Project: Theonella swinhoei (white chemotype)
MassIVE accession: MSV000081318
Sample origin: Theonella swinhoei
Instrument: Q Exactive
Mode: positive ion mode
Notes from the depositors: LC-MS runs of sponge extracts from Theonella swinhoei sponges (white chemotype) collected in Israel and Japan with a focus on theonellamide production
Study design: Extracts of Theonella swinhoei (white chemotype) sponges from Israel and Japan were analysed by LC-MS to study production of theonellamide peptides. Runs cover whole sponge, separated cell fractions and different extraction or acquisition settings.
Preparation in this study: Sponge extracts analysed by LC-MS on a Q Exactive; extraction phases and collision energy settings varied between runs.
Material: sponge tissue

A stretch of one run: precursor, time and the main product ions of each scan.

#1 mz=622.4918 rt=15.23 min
104.1072 ... 4; 184.0732 ... 10; 299.2585 ... 4; 519.4299 ... 40; 520.4333 ... 17;
578.5036 ... 100; 579.5074 ... 52; 580.4210 ... 3; 580.5096 ... 11

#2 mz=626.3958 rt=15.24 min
92.1133 ... 5; 184.0897 ... 6; 185.0979 ... 15; 523.3325 ... 9; 582.4070 ... 100;
583.4095 ... 48; 584.4164 ... 34; 585.4233 ... 9; 626.3955 ... 9

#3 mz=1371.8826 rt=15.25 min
223.1682 ... 1; 481.3133 ... 1; 482.3176 ... 1; 495.3285 ... 1; 677.4225 ... 5;
678.4278 ... 2; 717.4531 ... 5; 718.4567 ... 2; 719.4605 ... 1; 899.5512 ... 1;
913.5580 ... 1; 914.5728 ... 1; 1087.6526 ... 4; 1088.6560 ... 3; 1089.6490 ... 1;
1157.7194 ... 1; 1158.7290 ... 1; 1371.8884 ... 100

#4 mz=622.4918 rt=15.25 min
184.0732 ... 10; 517.4156 ... 3; 519.4301 ... 37; 520.4333 ... 16; 576.4910 ... 5;
577.4921 ... 4; 578.5040 ... 100; 579.5074 ... 48; 580.5085 ... 11

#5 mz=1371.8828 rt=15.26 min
197.0794 ... 1; 223.1696 ... 1; 393.1876 ... 1; 481.3125 ... 5; 482.3160 ... 1;
495.3303 ... 6; 496.3320 ... 2; 677.4238 ... 11; 678.4253 ... 9; 679.4328 ... 3;
717.4538 ... 12; 718.4552 ... 9; 719.4657 ... 3; 899.5412 ... 1; 900.5592 ... 1;
913.5739 ... 1; 914.5721 ... 3; 1087.6504 ... 5; 1088.6517 ... 12; 1089.6587 ... 5;
1090.6642 ... 1; 1150.7683 ... 2; 1158.7394 ... 2; 1159.7388 ... 1; 1176.7848 ... 1;
1354.8824 ... 1; 1355.8840 ... 1; 1371.8907 ... 100

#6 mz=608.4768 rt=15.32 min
184.0732 ... 7; 505.4145 ... 39; 506.4184 ... 16; 507.4207 ... 3; 564.4881 ... 100;
565.4913 ... 50; 566.4944 ... 11

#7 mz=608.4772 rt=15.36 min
184.0733 ... 7; 505.4146 ... 34; 506.4174 ... 13; 564.4882 ... 100; 565.4913 ... 47;
566.4946 ... 10

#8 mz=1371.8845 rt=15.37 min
223.1692 ... 1; 481.3152 ... 2; 495.3305 ... 2; 496.3295 ... 1; 677.4220 ... 6;
678.4257 ... 3; 717.4539 ... 6; 718.4588 ... 3; 899.5460 ... 1; 913.5712 ... 2;
1087.6510 ... 4; 1088.6581 ... 3; 1089.6610 ... 1; 1157.7351 ... 1; 1175.7949 ... 1;
1371.8901 ... 100

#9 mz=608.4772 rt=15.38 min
184.0730 ... 8; 505.4145 ... 40; 506.4178 ... 19; 507.4212 ... 5; 564.4880 ... 100;
565.4911 ... 58; 566.4943 ... 15; 568.4285 ... 7

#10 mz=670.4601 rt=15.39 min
58.0660 ... 3; 104.1073 ... 6; 127.0327 ... 3; 184.0731 ... 15; 239.1382 ... 3;
256.1656 ... 3; 567.3983 ... 11; 568.3993 ... 6; 626.4703 ... 100; 627.4734 ... 45;
628.4670 ... 16

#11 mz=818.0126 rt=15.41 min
184.0735 ... 20; 223.1686 ... 5; 272.2581 ... 100; 273.2612 ... 25; 594.3195 ... 6

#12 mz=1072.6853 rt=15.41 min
92.1059 ... 10; 104.1072 ... 12; 846.0776 ... 4; 959.6122 ... 3; 1072.6852 ... 100

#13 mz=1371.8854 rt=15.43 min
177.1299 ... 1; 220.1407 ... 1; 263.2002 ... 1; 430.9413 ... 1; 481.3150 ... 1;
495.3294 ... 2; 677.4217 ... 5; 678.4350 ... 1; 679.4276 ... 1; 717.4567 ... 5;
718.4590 ... 2; 1087.6633 ... 3; 1088.6627 ... 3; 1089.6622 ... 1; 1158.7302 ... 1;
1371.8898 ... 100

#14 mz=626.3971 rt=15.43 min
184.0734 ... 5; 184.0905 ... 4; 185.0977 ... 11; 202.1187 ... 3; 299.2566 ... 4;
521.4359 ... 4; 523.3324 ... 8; 579.5057 ... 3; 580.5101 ... 14; 582.4077 ... 100;
583.4113 ... 43; 584.4163 ... 21; 624.4633 ... 4; 626.3961 ... 8

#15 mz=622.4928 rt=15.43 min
184.0734 ... 9; 519.4307 ... 40; 520.4335 ... 17; 521.4377 ... 3; 578.5042 ... 100;
579.5079 ... 51; 580.5121 ... 12

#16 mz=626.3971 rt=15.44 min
184.0738 ... 3; 184.0904 ... 6; 185.0979 ... 10; 299.2579 ... 4; 523.3339 ... 7;
582.4075 ... 100; 583.4102 ... 44; 584.4172 ... 30; 585.4254 ... 8

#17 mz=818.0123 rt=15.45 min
123.0806 ... 4; 155.1066 ... 5; 161.1320 ... 4; 183.1378 ... 12; 184.0739 ... 22;
223.1692 ... 22; 263.1982 ... 3; 272.2579 ... 100; 273.2609 ... 16; 406.2099 ... 13;
594.3209 ... 11; 648.3970 ... 4

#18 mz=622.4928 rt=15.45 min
184.0734 ... 9; 519.4305 ... 36; 520.4343 ... 15; 576.4919 ... 5; 577.4877 ... 4;
578.5040 ... 100; 579.5073 ... 50; 580.5107 ... 10

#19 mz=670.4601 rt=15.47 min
58.0659 ... 4; 60.0816 ... 4; 104.1074 ... 11; 111.0556 ... 3; 184.0732 ... 16;
567.3948 ... 13; 568.4044 ... 6; 592.1520 ... 4; 626.4701 ... 100; 627.4735 ... 55;
628.4709 ... 22; 629.4699 ... 6

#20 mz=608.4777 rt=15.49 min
184.0734 ... 6; 505.4146 ... 36; 506.4178 ... 16; 507.4200 ... 4; 564.4882 ... 100;
565.4915 ... 52; 566.4943 ... 10

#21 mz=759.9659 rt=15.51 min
137.0596 ... 4; 164.1063 ... 4; 179.0702 ... 15; 184.0732 ... 36; 210.1125 ... 52;
211.1160 ... 6; 256.1650 ... 13; 282.1802 ... 30; 296.1971 ... 5; 300.1915 ... 10;
334.1759 ... 100; 335.1605 ... 33; 352.1867 ... 50; 353.1855 ... 8; 360.2867 ... 4;
374.1696 ... 5; 388.2846 ... 4; 464.2871 ... 5; 482.2963 ... 17; 483.3578 ... 13;
501.3687 ... 98; 502.3719 ... 30; 511.2865 ... 4; 545.3931 ... 13; 546.3983 ... 4;
595.3837 ... 5; 598.3547 ... 4; 624.3697 ... 9

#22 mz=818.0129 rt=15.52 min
121.1015 ... 4; 123.1450 ... 4; 133.1006 ... 5; 155.1070 ... 4; 161.1329 ... 4;
183.1384 ... 20; 184.0732 ... 48; 186.8703 ... 5; 212.1181 ... 9; 223.1689 ... 25;
241.8485 ... 4; 272.2578 ... 100; 273.2614 ... 10; 283.2623 ... 7; 285.2422 ... 5;
302.9907 ... 4; 329.9771 ... 4; 396.2592 ... 9; 402.3551 ... 7; 406.2035 ... 42;
407.2126 ... 5; 592.2656 ... 6; 594.3201 ... 11; 595.3286 ... 5; 646.3837 ... 7;
745.6199 ... 6; 761.2584 ... 6

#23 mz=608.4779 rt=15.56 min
184.0731 ... 6; 505.4146 ... 35; 506.4178 ... 13; 564.4882 ... 100; 565.4915 ... 46;
566.4944 ... 10; 608.4831 ... 3

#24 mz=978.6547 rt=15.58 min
104.1072 ... 4; 140.0819 ... 14; 564.4521 ... 100; 565.4554 ... 38; 566.4600 ... 6

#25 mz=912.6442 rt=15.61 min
104.1074 ... 9; 115.0868 ... 3; 184.0735 ... 11; 441.2377 ... 3; 496.3396 ... 3;
498.4418 ... 100; 499.4450 ... 37; 500.4546 ... 5

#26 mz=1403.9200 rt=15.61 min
132.1020 ... 18; 274.1763 ... 3; 282.1811 ... 9; 296.1942 ... 4; 300.1914 ... 8;
314.2066 ... 4; 368.2952 ... 5; 388.2861 ... 4; 399.2600 ... 7; 464.2870 ... 4;
482.2972 ... 6; 483.3580 ... 7; 501.3683 ... 100; 502.3716 ... 37; 503.3738 ... 6;
527.3846 ... 15; 528.3890 ... 6; 545.3948 ... 18; 546.3962 ... 8; 569.3669 ... 3;
595.3795 ... 7; 613.3906 ... 3; 768.5234 ... 3; 982.6578 ... 10; 983.6603 ... 9;
1026.6862 ... 6; 1027.6844 ... 3; 1403.9160 ... 14

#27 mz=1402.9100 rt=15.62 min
132.1020 ... 17; 282.1808 ... 9; 296.1965 ... 4; 300.1922 ... 7; 314.2063 ... 4;
368.2942 ... 4; 388.2834 ... 4; 396.2909 ... 4; 399.2596 ... 8; 414.2996 ... 5;
464.2873 ... 5; 482.2973 ... 10; 483.3584 ... 5; 501.3683 ... 100; 502.3715 ... 30;
503.3740 ... 4; 527.3848 ... 16; 528.3883 ... 6; 545.3954 ... 18; 546.3961 ... 7;
569.3599 ... 3; 595.3802 ... 7; 613.3895 ... 3; 982.6572 ... 11; 983.6615 ... 7;
1026.6775 ... 5; 1027.6858 ... 3; 1400.9054 ... 6

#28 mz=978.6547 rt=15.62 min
104.1071 ... 4; 140.0817 ... 16; 564.4523 ... 100; 565.4553 ... 49; 566.4575 ... 12

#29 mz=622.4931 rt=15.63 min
184.0733 ... 9; 519.4308 ... 34; 520.4338 ... 14; 521.4360 ... 3; 576.4886 ... 5;
578.5045 ... 100; 579.5077 ... 44; 580.5090 ... 8

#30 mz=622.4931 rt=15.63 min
184.0734 ... 10; 519.4305 ... 37; 520.4330 ... 18; 521.4364 ... 4; 578.5044 ... 100;
579.5073 ... 51; 580.5109 ... 10

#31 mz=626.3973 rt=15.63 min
127.0324 ... 4; 184.0731 ... 6; 184.0902 ... 6; 185.0982 ... 14; 186.1226 ... 3;
299.2573 ... 5; 477.3029 ... 4; 521.4362 ... 5; 523.3343 ... 10; 535.4141 ... 4;
539.3250 ... 3; 579.5056 ... 4; 580.4277 ... 4; 580.5102 ... 13; 582.4072 ... 100;
583.4108 ... 46; 584.4181 ... 21; 624.4732 ... 8; 626.3899 ... 8

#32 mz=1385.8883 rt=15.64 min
132.1020 ... 18; 223.1693 ... 4; 256.1664 ... 4; 282.1804 ... 11; 296.1955 ... 7;
300.1909 ... 6; 314.2086 ... 6; 360.2888 ... 4; 368.2945 ... 5; 388.2831 ... 6;
396.2888 ... 4; 399.2584 ... 7; 414.3003 ... 7; 464.2857 ... 6; 482.2982 ... 9;
483.3601 ... 5; 501.3684 ... 100; 502.3716 ... 32; 503.3727 ... 4; 527.3837 ... 15;
528.3839 ... 4; 545.3942 ... 17; 546.3977 ... 6; 569.3661 ... 4; 595.3839 ... 7;
982.6512 ... 9; 983.6559 ... 4; 1385.9000 ... 21

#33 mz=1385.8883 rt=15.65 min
132.1018 ... 22; 183.1129 ... 4; 225.1227 ... 4; 274.1765 ... 4; 282.1803 ... 11;
296.1959 ... 7; 300.1913 ... 6; 314.2072 ... 5; 368.2936 ... 5; 370.2740 ... 3;
388.2835 ... 4; 396.2903 ... 4; 399.2601 ... 9; 414.3001 ... 5; 464.2876 ... 4;
482.2971 ... 9; 483.3599 ... 17; 501.3683 ... 100; 502.3723 ... 39; 503.3728 ... 7;
527.3848 ... 17; 528.3860 ... 5; 545.3934 ... 17; 546.3976 ... 9; 595.3805 ... 5;
982.6625 ... 8; 983.6630 ... 6; 1385.9081 ... 16

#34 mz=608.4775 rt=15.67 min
184.0731 ... 7; 505.4148 ... 40; 506.4186 ... 16; 564.4883 ... 100; 565.4917 ... 52;
566.4946 ... 13; 608.4789 ... 4

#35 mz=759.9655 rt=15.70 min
179.0702 ... 12; 184.0739 ... 12; 210.1122 ... 42; 211.1154 ... 6; 215.1789 ... 6;
225.1234 ... 6; 256.1652 ... 11; 282.1807 ... 22; 296.1965 ... 5; 300.1910 ... 9;
334.1755 ... 86; 335.1610 ... 35; 336.1641 ... 6; 342.2787 ... 6; 352.1858 ... 45;
353.1886 ... 10; 370.2729 ... 15; 374.1677 ... 6; 438.2695 ... 6; 456.2807 ... 6;
464.2893 ... 7; 482.2982 ... 18; 483.3579 ... 100; 484.3619 ... 36; 485.3636 ... 5;
527.3812 ... 11; 595.3853 ... 9; 624.3740 ... 8

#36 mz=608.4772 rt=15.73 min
184.0731 ... 7; 505.4146 ... 34; 506.4185 ... 14; 564.4885 ... 100; 565.4916 ... 47;
566.4944 ... 9; 608.4807 ... 5

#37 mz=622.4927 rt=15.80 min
184.0734 ... 11; 519.4305 ... 37; 520.4329 ... 15; 576.4855 ... 5; 578.5041 ... 100;
579.5076 ... 50; 580.5115 ... 12

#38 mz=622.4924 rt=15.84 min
184.0736 ... 11; 299.2577 ... 4; 519.4315 ... 39; 520.4329 ... 17; 521.4393 ... 4;
535.4161 ... 4; 563.4156 ... 4; 578.5042 ... 100; 579.5081 ... 52; 580.4233 ... 3;
580.5114 ... 11

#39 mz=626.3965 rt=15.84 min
184.0896 ... 4; 185.0984 ... 15; 186.1240 ... 4; 299.2575 ... 4; 523.3370 ... 8;
580.5137 ... 16; 582.4075 ... 100; 583.4109 ... 43; 584.4175 ... 25; 624.4664 ... 11;
626.3967 ... 10

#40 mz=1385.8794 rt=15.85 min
123.0809 ... 5; 132.1019 ... 10; 155.1063 ... 5; 223.1688 ... 10; 263.2007 ... 6;
282.1804 ... 8; 296.1957 ... 7; 300.1911 ... 6; 368.2945 ... 4; 370.2738 ... 15;
371.2763 ... 4; 396.2898 ... 8; 399.2589 ... 4; 414.3003 ... 5; 482.2963 ... 11;
483.3052 ... 4; 483.3575 ... 100; 484.3611 ... 35; 509.3728 ... 14; 510.3782 ... 7;
527.3837 ... 23; 528.3849 ... 7; 569.3636 ... 5; 595.3819 ... 9; 768.5233 ... 7;
964.6501 ... 9; 965.6482 ... 5; 1008.6689 ... 4

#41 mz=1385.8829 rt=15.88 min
132.1019 ... 12; 223.1692 ... 4; 225.1233 ... 4; 282.1807 ... 8; 296.1958 ... 6;
300.1930 ... 6; 314.2079 ... 4; 368.2936 ... 4; 370.2735 ... 15; 371.2778 ... 4;
396.2899 ... 7; 399.2590 ... 5; 414.3017 ... 4; 464.2877 ... 5; 482.2975 ... 11;
483.3037 ... 4; 483.3578 ... 100; 484.3613 ... 41; 485.3640 ... 6; 509.3733 ... 16;
510.3764 ... 5; 527.3843 ... 20; 528.3872 ... 9; 569.3688 ... 4; 595.3826 ... 9;
768.5272 ... 5; 964.6473 ... 8; 965.6486 ... 5

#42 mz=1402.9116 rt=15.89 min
132.1019 ... 12; 223.1688 ... 8; 263.2003 ... 4; 282.1809 ... 9; 296.1964 ... 6;
300.1919 ... 7; 368.2946 ... 4; 370.2736 ... 11; 396.2894 ... 7; 397.2932 ... 4;
414.2997 ... 5; 464.2874 ... 4; 482.2969 ... 11; 483.3041 ... 4; 483.3578 ... 100;
484.3611 ... 42; 485.3642 ... 9; 509.3738 ... 13; 510.3762 ... 7; 527.3840 ... 22;
528.3875 ... 10; 569.3650 ... 5; 595.3821 ... 10; 596.3854 ... 5; 768.5253 ... 6;
769.5288 ... 4; 964.6459 ... 10; 965.6500 ... 9

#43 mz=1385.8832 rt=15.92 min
132.1020 ... 11; 223.1686 ... 6; 263.2005 ... 6; 282.1805 ... 9; 296.1960 ... 7;
300.1915 ... 5; 314.2062 ... 4; 370.2735 ... 14; 371.2768 ... 4; 396.2904 ... 8;
399.2574 ... 4; 414.3005 ... 4; 464.2877 ... 4; 482.2972 ... 11; 483.3045 ... 4;
483.3579 ... 100; 484.3615 ... 44; 485.3654 ... 9; 509.3734 ... 15; 510.3766 ... 7;
527.3841 ... 22; 528.3882 ... 11; 569.3640 ... 4; 595.3815 ... 8; 596.3871 ... 5;
768.5291 ... 6; 964.6505 ... 6; 965.6458 ... 6

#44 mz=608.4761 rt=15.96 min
170.0925 ... 4; 184.0732 ... 10; 505.4149 ... 33; 506.4179 ... 12; 564.4883 ... 100;
565.4915 ... 45; 566.4954 ... 8; 608.4794 ... 10

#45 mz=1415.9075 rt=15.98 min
107.0862 ... 1; 121.1016 ... 1; 123.0809 ... 1; 125.0965 ... 1; 155.1071 ... 1;
191.1438 ... 1; 223.1693 ... 2; 224.1732 ... 1; 263.2018 ... 1; 264.2051 ... 1;
495.3296 ... 2; 717.4554 ... 4; 718.4556 ... 2; 721.4502 ... 4; 722.4587 ... 1;
943.5725 ... 1; 1129.6714 ... 1; 1131.6754 ... 4; 1132.6718 ... 2; 1201.7578 ... 1;
1202.7661 ... 1; 1412.9327 ... 3; 1413.9023 ... 22; 1415.9135 ... 100

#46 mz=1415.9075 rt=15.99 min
495.3287 ... 2; 717.4543 ... 4; 718.4564 ... 2; 721.4493 ... 5; 722.4533 ... 2;
943.5786 ... 1; 944.5781 ... 1; 1131.6749 ... 3; 1132.6768 ... 2; 1133.6913 ... 1;
1201.7634 ... 1; 1413.9100 ... 6; 1415.9130 ... 100

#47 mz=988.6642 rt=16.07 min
86.0970 ... 100; 87.1003 ... 5; 92.1055 ... 4; 132.1018 ... 12; 138.0221 ... 10;
370.2736 ... 15; 441.3058 ... 9; 483.3576 ... 53; 484.3604 ... 20; 485.3586 ... 3;
527.3828 ... 12; 539.3548 ... 23; 540.3599 ... 10; 550.3898 ... 8

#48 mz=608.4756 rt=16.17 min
170.0921 ... 5; 184.0733 ... 10; 186.1236 ... 3; 505.4150 ... 32; 506.4170 ... 13;
564.4884 ... 100; 565.4914 ... 49; 566.4900 ... 9; 608.4791 ... 16

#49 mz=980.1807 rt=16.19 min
138.0217 ... 57; 223.1684 ... 7; 263.2003 ... 4; 550.3915 ... 100; 551.3957 ... 34;
552.3951 ... 13

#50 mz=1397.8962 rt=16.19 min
223.1692 ... 2; 263.2012 ... 1; 481.3123 ... 6; 482.3162 ... 2; 495.3286 ... 7;
496.3338 ... 3; 703.4376 ... 15; 704.4409 ... 11; 705.4414 ... 3; 717.4529 ... 15;
718.4563 ... 13; 719.4611 ... 4; 925.5698 ... 2; 926.5623 ... 2; 939.5797 ... 2;
940.5807 ... 3; 1113.6700 ... 8; 1114.6726 ... 13; 1115.6732 ... 6; 1116.6765 ... 2;
1175.7855 ... 2; 1176.7786 ... 4; 1177.7872 ... 2; 1183.7484 ... 2; 1184.7494 ... 3;
1185.7377 ... 1; 1381.8937 ... 1; 1397.9073 ... 100

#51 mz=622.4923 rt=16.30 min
184.0732 ... 7; 186.1240 ... 4; 519.4299 ... 32; 520.4331 ... 14; 578.5041 ... 100;
579.5073 ... 47; 580.5117 ... 9
